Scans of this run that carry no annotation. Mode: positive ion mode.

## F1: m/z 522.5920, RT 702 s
171.904 / 22, 184.975 / 22,
185.983 / 23, 219.019 / 22,
227.073 / 46, 253.003 / 32,
290.095 / 27, 317.353 / 21,
318.048 / 27, 319.023 / 28,
321.023 / 36, 357.316 / 25,
375.308 / 22, 389.032 / 20,
392.378 / 23, 439.188 / 23,
457.059 / 25, 474.687 / 21,
480.759 / 20, 519.581 / 21,
520.095 / 20, 520.827 / 100

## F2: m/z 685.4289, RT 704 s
159.040 / 40, 201.239 / 15,
207.138 / 18, 227.062 / 100,
244.061 / 18, 255.282 / 14,
286.055 / 18, 355.058 / 15,
363.104 / 30, 416.158 / 15,
431.119 / 36, 448.120 / 14,
448.153 / 14, 507.392 / 16,
613.741 / 15, 617.724 / 17,
620.843 / 14, 629.923 / 16,
635.211 / 16, 638.787 / 16,
643.156 / 16, 683.773 / 38

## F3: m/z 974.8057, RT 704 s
227.061 / 100, 295.081 / 13,
363.099 / 29, 364.105 / 12,
369.405 / 8, 431.125 / 14,
494.803 / 22, 499.142 / 13,
540.000 / 9, 567.169 / 15,
583.137 / 8, 635.177 / 11,
674.591 / 9, 703.210 / 27,
771.227 / 8, 772.296 / 9,
839.316 / 9, 840.245 / 8,
875.247 / 9, 932.514 / 8,
972.020 / 8, 973.153 / 10

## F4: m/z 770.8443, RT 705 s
106.118 / 6, 108.138 / 6,
147.189 / 8, 158.005 / 8,
159.041 / 21, 159.067 / 8,
176.027 / 7, 227.063 / 100,
295.088 / 6, 361.129 / 6,
363.101 / 18, 421.087 / 6,
431.119 / 16, 431.506 / 6,
432.126 / 10, 490.528 / 6,
499.142 / 52, 567.170 / 21,
635.178 / 17, 703.199 / 11,
731.660 / 6, 756.869 / 6

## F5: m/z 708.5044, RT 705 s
227.064 / 22, 363.356 / 9,
384.341 / 10, 431.121 / 13,
439.414 / 39, 495.505 / 100,
496.513 / 34, 497.525 / 17,
499.167 / 9, 509.606 / 9,
550.824 / 9, 551.530 / 11,
551.601 / 72, 552.608 / 38,
570.122 / 12, 607.691 / 21,
635.256 / 10, 663.775 / 67,
664.780 / 43, 665.784 / 13,
705.793 / 12, 706.141 / 14

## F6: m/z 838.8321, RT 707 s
159.039 / 12, 227.062 / 100,
293.101 / 6, 295.080 / 16,
363.104 / 17, 365.079 / 6,
431.126 / 15, 499.141 / 10,
533.600 / 6, 567.163 / 17,
568.176 / 8, 569.166 / 6,
602.745 / 7, 635.181 / 8,
685.762 / 12, 703.203 / 23,
703.754 / 6, 704.197 / 8,
771.232 / 7, 822.654 / 6,
835.929 / 5, 836.991 / 6

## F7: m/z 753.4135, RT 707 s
77.905 / 7, 146.191 / 6,
159.042 / 11, 227.062 / 17,
295.088 / 7, 363.106 / 5,
376.096 / 6, 422.506 / 6,
495.504 / 6, 495.575 / 6,
571.144 / 6, 574.617 / 6,
685.766 / 100, 686.771 / 38,
687.769 / 7, 704.781 / 6,
709.717 / 22, 710.729 / 23,
711.735 / 14, 712.725 / 20,
750.365 / 5, 751.876 / 6

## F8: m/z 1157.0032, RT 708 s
159.052 / 7, 214.171 / 8,
227.062 / 25, 243.041 / 6,
347.036 / 6, 363.150 / 6,
431.120 / 7, 443.103 / 6,
447.105 / 9, 494.805 / 100,
495.807 / 39, 496.811 / 11,
499.143 / 21, 562.349 / 8,
581.577 / 6, 631.213 / 6,
685.769 / 9, 839.254 / 6,
856.213 / 8, 873.224 / 6,
943.007 / 8, 1154.366 / 6

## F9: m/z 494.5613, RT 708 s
91.023 / 17, 159.039 / 17,
197.940 / 15, 227.015 / 14,
227.062 / 100, 240.135 / 15,
295.089 / 21, 322.988 / 14,
329.879 / 15, 363.101 / 47,
366.834 / 16, 374.067 / 15,
384.710 / 14, 386.125 / 14,
393.356 / 14, 422.120 / 13,
433.533 / 14, 464.421 / 14,
490.050 / 17, 491.661 / 36,
492.914 / 18, 492.969 / 19

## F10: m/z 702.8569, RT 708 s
159.041 / 30, 227.062 / 100,
228.063 / 9, 273.275 / 7,
290.241 / 8, 295.091 / 7,
316.148 / 7, 363.103 / 20,
431.121 / 56, 439.411 / 9,
495.502 / 30, 499.138 / 17,
524.108 / 8, 551.589 / 17,
567.163 / 16, 607.683 / 12,
641.889 / 7, 663.777 / 19,
670.798 / 8, 699.310 / 21,
699.822 / 13, 700.005 / 12

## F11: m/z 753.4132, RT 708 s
94.110 / 5, 141.028 / 5,
159.041 / 5, 201.047 / 5,
227.060 / 15, 243.056 / 6,
279.124 / 5, 423.469 / 6,
431.122 / 11, 447.108 / 5,
496.518 / 6, 685.765 / 100,
686.770 / 55, 686.892 / 6,
687.773 / 12, 703.785 / 9,
709.722 / 22, 710.723 / 11,
711.725 / 27, 712.707 / 8,
712.751 / 13, 713.730 / 9

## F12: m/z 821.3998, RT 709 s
75.072 / 10, 154.199 / 10,
157.160 / 9, 161.184 / 22,
162.195 / 14, 163.203 / 18,
227.060 / 33, 244.063 / 13,
295.079 / 9, 318.340 / 9,
339.144 / 9, 363.102 / 21,
431.120 / 13, 489.085 / 9,
499.143 / 9, 499.196 / 11,
567.165 / 10, 596.056 / 11,
685.766 / 100, 686.770 / 76,
687.773 / 18, 719.892 / 10

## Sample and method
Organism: Cyanobacteria
Acquired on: maXis
Preparation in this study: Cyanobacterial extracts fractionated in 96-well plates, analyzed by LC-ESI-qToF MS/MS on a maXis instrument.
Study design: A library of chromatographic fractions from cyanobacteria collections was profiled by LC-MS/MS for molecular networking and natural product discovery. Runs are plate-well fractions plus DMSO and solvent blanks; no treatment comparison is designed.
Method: LC-ESI-qToF MS/MS, maXis
Study: Cyanobacteria
Accession: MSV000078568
